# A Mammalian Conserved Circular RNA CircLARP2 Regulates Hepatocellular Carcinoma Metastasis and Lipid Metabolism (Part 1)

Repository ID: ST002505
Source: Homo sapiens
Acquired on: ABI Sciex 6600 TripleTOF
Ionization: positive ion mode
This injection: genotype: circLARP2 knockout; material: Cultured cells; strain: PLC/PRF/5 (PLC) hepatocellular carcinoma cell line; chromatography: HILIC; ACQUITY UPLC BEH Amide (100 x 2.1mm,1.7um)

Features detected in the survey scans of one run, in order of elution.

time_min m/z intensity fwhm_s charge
1.39 705.579 2.3e3 9 -
1.41 175.085 6.8e3 73 -
1.41 347.336 5.5e3 5 -
1.41 126.066 4.2e3 10 -
1.41 770.502 2.6e3 49 -
1.41 725.550 2.4e3 8 -
1.41 339.287 2.3e3 8 -
1.42 102.054 5.5e3 14 -
1.42 747.566 3.8e3 11 -
1.42 577.519 2.8e3 10 -
1.43 148.058 2.5e3 9 -
1.45 168.065 2.0e4 14 1
1.45 203.103 1.8e4 11 1
1.45 682.557 4.5e3 7 1
1.45 262.072 3.1e3 7 -
1.45 244.263 3.0e3 13 -
1.45 225.084 2.4e3 11 -
1.46 281.104 3.8e3 11 -
1.46 157.075 3.2e3 42 -
1.46 520.506 2.8e3 7 -
1.47 219.214 1.8e4 17 -
1.47 334.292 6.7e3 11 1
1.47 148.038 4.5e3 78 -
1.47 130.048 3.8e3 5 -
1.47 122.059 3.4e3 16 -
1.49 147.076 1.0e4 13 -
1.50 286.138 3.7e3 14 -
1.51 158.059 3.4e3 50 -
1.51 300.289 2.7e3 3 -
1.51 207.124 2.4e3 13 -
1.52 284.330 3.4e3 16 -
1.53 393.207 3.4e3 20 -
1.58 406.350 4.8e3 10 -
1.60 250.092 8.4e3 14 1
1.60 125.070 2.4e3 20 -
1.61 362.328 5.0e3 5 -
1.62 163.041 3.5e3 16 -
1.62 564.355 2.8e3 18 -
1.63 301.092 2.6e3 14 -
1.64 513.534 3.1e3 9 -
